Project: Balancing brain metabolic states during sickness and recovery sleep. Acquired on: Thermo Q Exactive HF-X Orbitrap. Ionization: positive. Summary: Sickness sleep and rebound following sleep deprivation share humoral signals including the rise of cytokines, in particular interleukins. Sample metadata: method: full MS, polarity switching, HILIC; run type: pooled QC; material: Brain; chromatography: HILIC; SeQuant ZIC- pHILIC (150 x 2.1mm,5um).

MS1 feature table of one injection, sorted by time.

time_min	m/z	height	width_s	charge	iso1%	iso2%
2.97	96.0441	1.1e6	4	-	-	-
2.97	458.1939	8.5e5	4	-	-	-
2.97	119.0602	8.4e5	4	-	-	-
2.97	164.0816	7.9e5	8	-	-	-
2.97	160.0965	6.8e5	6	-	-	-
2.97	88.0214	6.2e5	6	-	-	-
2.97	161.0917	6.0e5	4	-	-	-
2.97	79.0412	6.0e5	8	-	-	-
2.97	128.0704	5.9e5	13	-	-	-
2.97	175.1074	5.8e5	7	-	-	-
2.97	488.1403	5.3e5	9	-	-	-
2.97	198.1121	5.2e5	10	-	-	-
2.97	300.2010	4.8e5	18	-	-	-
2.97	81.0697	4.3e5	10	-	-	-
2.97	167.0812	3.8e5	10	-	-	-
2.99	434.1945	2.0e6	8	1	20	-
2.99	245.1491	1.1e6	7	-	-	-
2.99	276.0893	8.9e5	3	-	-	-
2.99	193.1082	7.1e5	13	-	-	-
2.99	246.1866	6.1e5	9	-	-	-
2.99	171.1013	2.7e5	12	-	-	-
3.01	380.2551	1.7e6	6	-	-	-
3.01	116.0704	1.1e6	8	-	-	-
3.01	260.1851	8.3e5	4	-	-	-
3.01	90.0549	4.9e5	18	-	-	-
3.01	657.2330	4.3e5	4	-	-	-
3.01	308.0903	4.0e5	8	-	-	-
3.03	194.0843	5.5e6	8	-	-	-
3.03	122.0811	1.7e6	62	-	-	-
3.05	250.0929	1.6e6	7	-	-	-
3.05	196.1177	1.6e6	7	-	-	-
3.05	339.3444	3.0e5	105	-	-	-
3.05	142.0862	2.9e5	26	-	-	-
3.05	138.0659	2.8e5	6	-	-	-
3.05	154.0973	2.6e5	6	-	-	-
3.05	129.0656	2.6e5	7	-	-	-
3.07	132.0653	1.1e6	11	-	-	-
3.09	171.1125	3.8e6	9	-	-	-
3.09	285.2975	3.4e5	31	-	-	-
3.12	194.0844	4.8e6	10	-	-	-
3.12	209.1281	4.0e5	9	-	-	-
3.12	213.0946	3.3e5	83	-	-	-
3.12	782.5678	3.0e5	29	-	-	-
3.12	220.1112	2.9e5	6	-	-	-
3.12	223.0633	2.7e5	42	-	-	-
3.14	240.0710	6.9e5	13	-	-	-
3.14	220.0906	3.4e5	15	-	-	-
3.14	324.0910	2.6e5	20	-	-	-
3.16	168.0323	4.2e5	17	-	-	-
3.16	126.0218	3.4e5	18	-	-	-
3.18	323.1806	3.0e5	19	-	-	-
3.18	102.0549	2.7e5	26	-	-	-
3.20	98.0712	3.5e6	4	-	-	-
3.20	112.0868	2.5e6	4	-	-	-
3.20	126.1025	1.5e6	3	-	-	-
3.20	110.0712	1.5e6	4	-	-	-
3.20	97.0760	1.4e6	4	-	-	-
3.20	122.0712	1.1e6	4	-	-	-
3.20	184.0966	1.1e6	22	1	11	-
3.20	137.0821	9.2e5	4	-	-	-
3.20	111.0916	8.1e5	4	-	-	-
3.20	136.0868	7.1e5	4	-	-	-
3.20	163.0977	6.6e5	4	-	-	-
3.20	149.0821	4.9e5	4	-	-	-
3.20	128.0818	4.5e5	4	-	-	-
3.20	123.0663	4.2e5	7	-	-	-
3.20	139.0977	3.8e5	6	-	-	-
3.20	128.1182	3.7e5	4	-	-	-
3.20	115.0865	3.4e5	8	-	-	-
3.22	85.0759	2.4e6	3	-	-	-
3.22	202.1073	2.3e6	19	1	9	-
3.22	242.0994	8.0e5	18	-	-	-
3.22	103.0865	6.5e5	4	-	-	-
3.22	212.1193	3.8e5	15	-	-	-
3.24	203.1024	4.2e5	15	-	-	-
3.24	246.1140	4.1e5	18	-	-	-
3.24	171.1490	3.7e5	70	-	-	-
3.26	423.1820	6.2e5	33	-	-	-
3.26	212.0889	4.7e5	17	-	-	-
3.29	220.1215	7.0e5	6	-	-	-
3.31	337.1486	2.1e6	11	1	14	-
3.31	219.0861	8.1e5	10	-	-	-
3.31	212.0700	3.6e5	12	-	-	-
3.33	355.1592	1.6e6	11	1	15	-
3.33	246.1696	1.2e6	12	1	14	-
3.33	372.1857	4.7e5	10	-	-	-
3.37	194.0844	4.8e6	12	-	-	-
3.37	239.1387	4.3e6	8	-	-	-
3.39	171.0763	7.4e5	34	-	-	-
3.39	99.0440	2.9e5	12	-	-	-
3.40	113.0345	1.4e6	9	-	-	-
3.42	150.1124	7.0e5	20	-	-	-
3.46	85.0759	2.1e6	3	-	-	-
3.46	212.0891	4.0e5	24	-	-	-
3.46	212.0709	3.5e5	7	-	-	-
3.48	112.0869	1.9e6	4	-	-	-
3.48	110.0712	1.3e6	4	-	-	-
3.48	182.1022	1.3e6	19	-	-	-
3.48	103.0865	1.3e6	4	-	-	-
3.48	172.2058	1.1e6	13	1	9	-
